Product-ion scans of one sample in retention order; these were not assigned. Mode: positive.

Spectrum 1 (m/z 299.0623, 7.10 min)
strong (>30%): 283.040 299.063
medium (5-30%): 93.076 247.137 249.984 265.011 266.021 267.995 268.015 284.027

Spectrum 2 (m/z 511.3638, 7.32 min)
strong (>30%): 97.101 127.078 133.085 203.142 451.321 455.330 494.426 500.355 509.323 509.358

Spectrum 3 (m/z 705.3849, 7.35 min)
strong (>30%): 705.383
medium (5-30%): 585.433 703.452
weak (<5%): 133.081 211.089 213.117 283.272 315.939 405.287 465.245

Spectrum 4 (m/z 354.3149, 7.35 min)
strong (>30%): 313.293 331.304 332.306 354.317
medium (5-30%): 89.046 107.080 113.075 145.106 153.165 335.291

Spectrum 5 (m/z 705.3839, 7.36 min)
strong (>30%): 705.384
medium (5-30%): 585.434 586.433 703.427 703.467
weak (<5%): 177.109 279.230 283.259 407.242 625.433

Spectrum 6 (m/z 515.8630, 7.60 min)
strong (>30%): 89.054 133.085 177.112 239.148 313.304 333.195 377.211 438.237 507.356 513.355

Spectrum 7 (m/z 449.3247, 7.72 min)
strong (>30%): 449.323
medium (5-30%): 95.084 105.072 135.120 187.149 201.158 203.094 203.190 382.304 447.306

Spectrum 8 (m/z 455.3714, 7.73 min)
strong (>30%): 455.365
medium (5-30%): 97.101 111.112 135.118 193.121 214.095 275.181 295.256 375.194 452.430

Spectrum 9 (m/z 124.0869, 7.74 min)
strong (>30%): 124.086
medium (5-30%): 123.093 124.038
weak (<5%): 124.124

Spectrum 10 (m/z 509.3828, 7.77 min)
strong (>30%): 509.386
medium (5-30%): 133.087 169.101 201.165 249.178 311.288 369.221 391.347 451.358 507.353

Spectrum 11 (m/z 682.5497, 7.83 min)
strong (>30%): 682.548
medium (5-30%): 117.093 133.082 168.038 169.038 283.168 339.286 665.526 679.434 680.503

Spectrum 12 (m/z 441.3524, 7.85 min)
strong (>30%): 441.354
medium (5-30%): 177.119 327.236
weak (<5%): 137.139 175.012 216.198 259.163 280.057 424.318 439.325

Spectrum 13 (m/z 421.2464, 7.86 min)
strong (>30%): 196.996 421.244
medium (5-30%): 97.068 126.129 195.118 269.235 309.133 347.147 419.312 419.372

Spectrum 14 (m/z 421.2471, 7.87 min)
strong (>30%): 196.995 421.248
medium (5-30%): 133.086 195.124 198.009 234.004 309.130 310.121 419.307 419.370

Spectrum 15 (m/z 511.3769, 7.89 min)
strong (>30%): 161.132 175.148 189.164 191.178 203.178 263.199 451.354 452.359 453.363 511.371

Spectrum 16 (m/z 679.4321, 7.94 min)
strong (>30%): 679.436
medium (5-30%): 227.125 423.200 677.422
weak (<5%): 209.080 421.185 433.263 491.338 506.351 676.491

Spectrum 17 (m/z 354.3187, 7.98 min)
strong (>30%): 331.303 354.318
medium (5-30%): 99.062 131.089 223.098 231.138 313.291 314.294 332.306 333.299

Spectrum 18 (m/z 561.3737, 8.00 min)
strong (>30%): 561.378
medium (5-30%): 89.062 166.114 171.114 173.077 189.167 233.082 255.141 386.351 559.404

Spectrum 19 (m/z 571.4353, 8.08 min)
strong (>30%): 133.087 177.111 221.136 341.341 377.212 565.391
medium (5-30%): 283.179 385.371 565.893 569.314

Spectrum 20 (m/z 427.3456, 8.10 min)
strong (>30%): 99.046 143.067 189.159 203.183 245.222 293.129 330.280 407.377 425.341 425.375

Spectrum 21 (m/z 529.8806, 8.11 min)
strong (>30%): 89.061 131.070 133.084 177.109 221.141 227.128 232.126 239.151 341.348 521.371

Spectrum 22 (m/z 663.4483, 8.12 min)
strong (>30%): 663.444
medium (5-30%): 211.093 227.127 387.233 407.206 409.224 477.354 505.346 661.409 661.470

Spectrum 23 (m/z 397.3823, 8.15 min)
strong (>30%): 397.378
medium (5-30%): 109.099 152.148 161.133 193.194 243.208 288.285 300.276 336.180 379.323

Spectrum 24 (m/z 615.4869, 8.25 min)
strong (>30%): 313.271 455.375
medium (5-30%): 140.071 217.140 285.206 314.282 359.236 597.476 597.488 615.482

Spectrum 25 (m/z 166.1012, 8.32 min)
strong (>30%): 166.098
medium (5-30%): 120.084 124.089 148.085
weak (<5%): 151.006

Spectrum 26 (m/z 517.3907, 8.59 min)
strong (>30%): 101.070 233.114
medium (5-30%): 98.071 102.065 235.125 259.172 263.164 319.282 515.181 515.365

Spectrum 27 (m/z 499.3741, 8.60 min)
strong (>30%): 243.134 499.374
medium (5-30%): 80.945 197.082 209.115 283.160 290.170 311.161 375.255 497.358

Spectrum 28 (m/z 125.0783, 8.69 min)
strong (>30%): 80.960 81.069 83.057 98.942

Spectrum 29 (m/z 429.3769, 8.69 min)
strong (>30%): 175.117 190.132 411.361
medium (5-30%): 97.063 123.042 137.097 167.113 219.213 257.189 271.208

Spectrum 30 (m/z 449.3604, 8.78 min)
strong (>30%): 449.356
medium (5-30%): 111.118 129.066 241.154 242.846 359.207 374.351 393.357 399.283 447.288

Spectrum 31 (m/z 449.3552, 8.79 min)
strong (>30%): 91.056 136.122 149.027 182.147 270.961 331.130 399.205 447.300
medium (5-30%): 223.095 307.187

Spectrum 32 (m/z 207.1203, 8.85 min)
strong (>30%): 165.114 207.122
medium (5-30%): 124.089 125.076 125.110 164.074 166.092
weak (<5%): 146.055 166.124 181.116

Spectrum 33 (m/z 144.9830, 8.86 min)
strong (>30%): 104.045 121.967 144.981
medium (5-30%): 86.042 129.028 131.959
weak (<5%): 85.043

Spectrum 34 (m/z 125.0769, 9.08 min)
strong (>30%): 83.058 106.023

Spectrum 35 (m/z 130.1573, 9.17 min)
strong (>30%): 130.159
medium (5-30%): 112.086 113.034

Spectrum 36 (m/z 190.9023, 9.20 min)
strong (>30%): 126.066 149.095 150.057 175.090 190.899

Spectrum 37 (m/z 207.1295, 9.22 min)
strong (>30%): 165.113 166.095
medium (5-30%): 146.055 147.056 148.089

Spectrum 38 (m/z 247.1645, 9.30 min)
strong (>30%): 124.084 247.167
medium (5-30%): 80.946 104.046 111.052 122.079 160.091 165.113 205.108 226.172

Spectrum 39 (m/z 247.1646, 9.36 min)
strong (>30%): 124.087
medium (5-30%): 122.072 124.064 190.019

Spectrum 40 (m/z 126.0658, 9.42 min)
strong (>30%): 126.067
medium (5-30%): 83.065

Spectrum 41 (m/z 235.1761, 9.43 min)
strong (>30%): 86.097 105.004 114.050 189.104 190.020 191.103 233.132
medium (5-30%): 114.126

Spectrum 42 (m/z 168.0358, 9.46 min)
strong (>30%): 125.091 151.005 152.008 168.038
medium (5-30%): 108.051 126.100 127.062 166.096 166.112

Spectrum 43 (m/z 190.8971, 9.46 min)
strong (>30%): 107.061 132.079 149.084 164.121 190.900

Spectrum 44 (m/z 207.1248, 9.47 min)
strong (>30%): 165.110 207.121
medium (5-30%): 104.043 124.088 129.046 148.083 149.958 166.097

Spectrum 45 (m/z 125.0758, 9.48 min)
strong (>30%): 83.062 84.045 115.969

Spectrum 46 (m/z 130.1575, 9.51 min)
strong (>30%): 130.156
medium (5-30%): 86.089 87.056

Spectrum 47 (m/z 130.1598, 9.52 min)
strong (>30%): 130.160
medium (5-30%): 121.966

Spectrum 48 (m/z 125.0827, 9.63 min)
strong (>30%): 124.087
medium (5-30%): 125.086
weak (<5%): 124.034 125.039

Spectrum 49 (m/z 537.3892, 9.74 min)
strong (>30%): 537.393
weak (<5%): 175.006 255.117 289.136 293.181 318.795 467.178 472.270 489.816 535.267

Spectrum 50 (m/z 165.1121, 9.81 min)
strong (>30%): 124.087 165.113
medium (5-30%): 124.059 147.091 148.088

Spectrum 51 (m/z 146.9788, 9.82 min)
strong (>30%): 123.965 130.023 146.979
medium (5-30%): 104.042 124.965 129.029

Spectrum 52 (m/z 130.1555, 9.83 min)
strong (>30%): 130.159
weak (<5%): 112.952

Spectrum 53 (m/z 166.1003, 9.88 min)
strong (>30%): 166.097
medium (5-30%): 124.087
weak (<5%): 120.082 125.044 125.077 148.084 149.131

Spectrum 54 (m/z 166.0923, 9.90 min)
strong (>30%): 124.090
medium (5-30%): 125.067 148.089

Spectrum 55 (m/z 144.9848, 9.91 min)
strong (>30%): 121.966
medium (5-30%): 85.037 103.956
weak (<5%): 104.044 129.028 131.959 135.988

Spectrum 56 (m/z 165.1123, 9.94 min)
strong (>30%): 124.086 165.109
medium (5-30%): 83.060 119.974 147.089

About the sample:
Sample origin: Homo sapiens
Acquired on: maXis
Preparation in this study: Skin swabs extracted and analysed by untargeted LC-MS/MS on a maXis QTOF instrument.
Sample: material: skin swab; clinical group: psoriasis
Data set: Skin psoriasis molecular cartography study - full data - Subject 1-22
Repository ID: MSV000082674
